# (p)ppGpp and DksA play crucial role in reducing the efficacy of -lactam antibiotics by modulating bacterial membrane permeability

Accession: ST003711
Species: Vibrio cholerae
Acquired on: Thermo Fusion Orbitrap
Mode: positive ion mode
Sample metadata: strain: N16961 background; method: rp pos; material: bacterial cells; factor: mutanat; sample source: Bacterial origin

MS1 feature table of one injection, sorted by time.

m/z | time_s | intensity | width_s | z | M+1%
289.237 | 740 | 4.6e3 | 20 | - | -
107.967 | 742 | 1.3e4 | 51 | - | -
71.049 | 742 | 6.1e3 | 20 | - | -
154.956 | 742 | 5.7e3 | 100 | - | -
116.017 | 742 | 5.2e3 | 105 | - | -
295.009 | 742 | 5.2e3 | 30 | - | -
159.065 | 742 | 5.1e3 | 12 | - | -
133.959 | 742 | 4.9e3 | 14 | - | -
148.976 | 744 | 3.3e4 | 43 | - | -
136.990 | 744 | 1.9e4 | 78 | - | -
205.122 | 744 | 5.0e3 | 21 | - | -
139.055 | 745 | 1.2e4 | 35 | - | -
137.077 | 745 | 5.5e3 | 37 | - | -
129.054 | 745 | 5.2e3 | 16 | - | -
235.190 | 745 | 5.0e3 | 23 | - | -
126.055 | 745 | 3.8e3 | 12 | - | -
167.107 | 747 | 1.5e4 | 60 | - | -
213.001 | 747 | 1.1e4 | 41 | - | -
305.190 | 747 | 7.1e3 | 37 | - | -
158.126 | 747 | 5.1e3 | 32 | - | -
126.042 | 747 | 4.8e3 | 46 | - | -
95.061 | 747 | 4.7e3 | 14 | - | -
268.922 | 747 | 4.3e3 | 12 | - | -
193.122 | 747 | 4.1e3 | 18 | - | -
217.032 | 749 | 1.1e4 | 55 | - | -
262.983 | 749 | 6.3e3 | 14 | - | -
243.196 | 749 | 6.1e3 | 43 | - | -
145.050 | 749 | 4.9e3 | 21 | - | -
187.097 | 749 | 4.5e3 | 44 | - | -
181.084 | 753 | 6.2e3 | 48 | - | -
393.286 | 753 | 5.8e3 | 14 | - | -
428.382 | 753 | 4.7e3 | 16 | - | -
172.979 | 754 | 9.8e3 | 18 | - | -
520.139 | 754 | 6.9e3 | 68 | - | -
164.978 | 754 | 5.4e3 | 28 | - | -
149.997 | 756 | 1.6e4 | 71 | - | -
196.003 | 756 | 1.0e4 | 80 | - | -
107.028 | 756 | 8.2e3 | 37 | - | -
234.946 | 756 | 7.3e3 | 82 | - | -
128.107 | 756 | 5.3e3 | 59 | - | -
136.076 | 756 | 4.6e3 | 43 | - | -
135.023 | 758 | 2.7e4 | 53 | - | -
231.011 | 758 | 4.5e3 | 50 | - | -
183.102 | 760 | 9.6e3 | 80 | - | -
168.008 | 760 | 8.8e3 | 76 | - | -
91.039 | 760 | 6.0e3 | 44 | - | -
104.071 | 760 | 4.7e3 | 50 | - | -
594.158 | 760 | 4.6e3 | 68 | - | -
307.112 | 760 | 4.6e3 | 14 | - | -
119.070 | 760 | 4.6e3 | 43 | - | -
102.009 | 760 | 4.5e3 | 32 | - | -
272.230 | 760 | 4.5e3 | 23 | - | -
115.038 | 760 | 4.4e3 | 23 | - | -
112.076 | 760 | 4.2e3 | 50 | - | -
182.032 | 760 | 4.1e3 | 19 | - | -
191.179 | 760 | 4.0e3 | 30 | - | -
151.006 | 760 | 3.9e3 | 23 | - | -
122.930 | 760 | 3.5e3 | 18 | - | -
168.017 | 760 | 3.5e3 | 9 | - | -
478.146 | 761 | 1.0e4 | 87 | - | -
270.251 | 761 | 4.9e3 | 12 | - | -
247.112 | 761 | 4.8e3 | 21 | - | -
122.089 | 761 | 4.6e3 | 28 | - | -
158.003 | 761 | 4.5e3 | 43 | - | -
176.985 | 761 | 4.4e3 | 28 | - | -
220.178 | 761 | 3.9e3 | 21 | - | -
186.157 | 761 | 3.7e3 | 11 | - | -
165.139 | 761 | 3.7e3 | 12 | - | -
252.189 | 761 | 3.6e3 | 20 | - | -
129.054 | 763 | 4.9e3 | 12 | - | -
229.143 | 763 | 4.2e3 | 39 | - | -
165.091 | 765 | 1.5e4 | 28 | - | -
141.091 | 765 | 1.3e4 | 41 | - | -
164.980 | 765 | 7.3e3 | 34 | - | -
141.066 | 765 | 4.7e3 | 39 | - | -
173.080 | 767 | 4.4e3 | 39 | - | -
251.237 | 767 | 4.4e3 | 25 | - | -
203.143 | 767 | 3.9e3 | 28 | - | -
167.107 | 768 | 1.4e4 | 32 | - | -
597.678 | 768 | 5.5e3 | 28 | - | -
242.220 | 768 | 5.0e3 | 37 | - | -
274.939 | 768 | 4.4e3 | 14 | - | -
430.088 | 768 | 4.2e3 | 12 | - | -
167.068 | 768 | 4.1e3 | 11 | - | -
251.201 | 770 | 4.4e3 | 50 | - | -
203.107 | 770 | 4.2e3 | 19 | - | -
223.097 | 770 | 3.4e3 | 18 | - | -
194.147 | 772 | 3.9e3 | 25 | - | -
197.116 | 772 | 3.9e3 | 39 | - | -
224.067 | 772 | 3.3e3 | 21 | - | -
164.979 | 774 | 6.6e3 | 18 | - | -
193.122 | 774 | 4.2e3 | 27 | - | -
332.280 | 774 | 4.1e3 | 14 | - | -
239.089 | 774 | 3.2e3 | 18 | - | -
115.039 | 776 | 6.3e3 | 48 | - | -
280.097 | 776 | 4.5e3 | 35 | - | -
281.051 | 776 | 4.3e3 | 14 | - | -
88.039 | 776 | 4.2e3 | 27 | - | -
129.055 | 777 | 6.7e3 | 20 | - | -
145.086 | 777 | 4.4e3 | 20 | - | -
449.122 | 777 | 3.2e3 | 20 | - | -
155.070 | 779 | 5.9e3 | 51 | - | -
178.964 | 779 | 4.8e3 | 14 | - | -
179.106 | 779 | 4.4e3 | 30 | - | -
393.298 | 779 | 4.3e3 | 20 | - | -
270.251 | 779 | 3.7e3 | 12 | - | -
150.969 | 781 | 4.3e4 | 9 | - | -
109.101 | 781 | 4.1e4 | 60 | - | -
262.983 | 781 | 5.8e3 | 50 | - | -
85.029 | 781 | 4.1e3 | 25 | - | -
225.148 | 781 | 4.0e3 | 12 | - | -
428.382 | 781 | 3.0e3 | 25 | - | -
117.055 | 781 | 2.9e3 | 14 | - | -
297.279 | 783 | 4.4e3 | 18 | - | -
117.102 | 783 | 4.3e3 | 32 | - | -
185.080 | 783 | 4.2e3 | 23 | - | -
279.272 | 783 | 4.0e3 | 25 | - | -
85.101 | 784 | 3.8e4 | 66 | - | -
99.081 | 784 | 3.7e4 | 59 | - | -
111.081 | 784 | 3.2e4 | 74 | - | -
148.976 | 784 | 2.8e4 | 7 | - | -
235.190 | 784 | 5.3e3 | 32 | - | -
129.066 | 786 | 5.0e3 | 53 | - | -
145.035 | 786 | 4.0e3 | 9 | - | -
267.196 | 786 | 3.9e3 | 50 | - | -
186.157 | 786 | 3.4e3 | 23 | - | -
239.236 | 788 | 2.2e4 | 9 | - | -
430.089 | 790 | 5.3e3 | 27 | - | -
167.055 | 790 | 5.0e3 | 11 | - | -
194.162 | 790 | 3.0e3 | 16 | - | -
464.131 | 792 | 3.8e3 | 20 | - | -
306.243 | 793 | 5.3e3 | 34 | - | -
136.076 | 793 | 4.8e3 | 20 | - | -
252.189 | 793 | 4.7e3 | 18 | - | -
203.107 | 793 | 4.6e3 | 13 | - | -
250.201 | 793 | 4.0e3 | 16 | - | -
148.976 | 795 | 2.9e4 | 11 | - | -
255.196 | 795 | 6.0e3 | 68 | - | -
469.099 | 795 | 5.9e3 | 71 | - | -
165.139 | 795 | 4.6e3 | 11 | - | -
236.209 | 795 | 4.5e3 | 46 | - | -
449.122 | 795 | 4.2e3 | 9 | - | -
360.319 | 795 | 3.9e3 | 25 | - | -
617.198 | 795 | 2.9e3 | 16 | - | -
251.201 | 797 | 5.8e3 | 29 | - | -
160.097 | 797 | 4.4e3 | 50 | - | -
96.089 | 797 | 3.4e3 | 13 | - | -
289.237 | 797 | 3.1e3 | 16 | - | -
165.091 | 799 | 2.2e4 | 43 | - | -
129.055 | 799 | 7.0e3 | 14 | - | -
131.961 | 799 | 4.2e3 | 16 | - | -
257.211 | 799 | 4.2e3 | 41 | - | -
104.034 | 799 | 4.1e3 | 11 | - | -
146.974 | 799 | 3.9e3 | 16 | - | -
164.980 | 801 | 6.6e3 | 41 | - | -
392.288 | 801 | 5.0e3 | 61 | - | -
280.097 | 801 | 4.9e3 | 23 | - | -
126.100 | 801 | 3.1e3 | 16 | - | -
171.102 | 802 | 7.4e3 | 68 | - | -
173.985 | 804 | 4.1e3 | 37 | - | -
100.039 | 804 | 3.7e3 | 16 | - | -
181.084 | 804 | 3.6e3 | 23 | - | -
141.066 | 804 | 3.6e3 | 12 | - | -
241.180 | 806 | 6.3e3 | 78 | - | -
237.184 | 806 | 4.8e3 | 84 | - | -
220.178 | 806 | 3.8e3 | 29 | - | -
118.094 | 806 | 3.1e3 | 22 | - | -
214.188 | 806 | 3.1e3 | 19 | - | -
183.101 | 808 | 8.8e3 | 18 | - | -
279.272 | 808 | 4.4e3 | 21 | - | -
305.252 | 808 | 3.8e3 | 16 | - | -
167.070 | 808 | 3.4e3 | 14 | - | -
148.976 | 809 | 3.0e4 | 12 | - | -
129.054 | 811 | 7.0e3 | 14 | - | -
115.039 | 811 | 6.1e3 | 23 | - | -
431.086 | 811 | 4.9e3 | 43 | - | -
179.106 | 811 | 4.8e3 | 12 | - | -
195.101 | 811 | 3.6e3 | 25 | - | -
226.097 | 811 | 3.3e3 | 14 | - | -
203.143 | 813 | 5.1e3 | 48 | - | -
152.017 | 813 | 4.4e3 | 16 | - | -
175.097 | 813 | 3.7e3 | 21 | - | -
175.111 | 815 | 4.4e3 | 18 | - | -
160.097 | 815 | 4.0e3 | 18 | - | -
173.080 | 817 | 4.4e3 | 43 | - | -
112.076 | 817 | 4.3e3 | 14 | - | -
236.209 | 817 | 4.1e3 | 7 | - | -
197.116 | 817 | 3.8e3 | 29 | - | -
148.976 | 818 | 3.0e4 | 9 | - | -
165.091 | 818 | 2.7e4 | 12 | - | -
122.089 | 818 | 5.2e3 | 36 | - | -
369.352 | 818 | 5.1e3 | 25 | - | -
117.055 | 818 | 4.5e3 | 23 | - | -
142.167 | 818 | 3.7e3 | 34 | - | -
307.112 | 820 | 3.4e3 | 9 | - | -
206.067 | 822 | 3.4e3 | 9 | - | -
104.034 | 824 | 4.4e3 | 16 | - | -
164.980 | 824 | 4.4e3 | 18 | - | -
138.055 | 824 | 3.1e3 | 12 | - | -
148.976 | 825 | 3.2e4 | 7 | - | -
95.061 | 825 | 4.0e3 | 18 | - | -
203.107 | 825 | 4.0e3 | 18 | - | -
251.237 | 827 | 4.8e3 | 28 | - | -
165.091 | 829 | 2.8e4 | 9 | - | -
223.160 | 831 | 3.3e3 | 37 | - | -
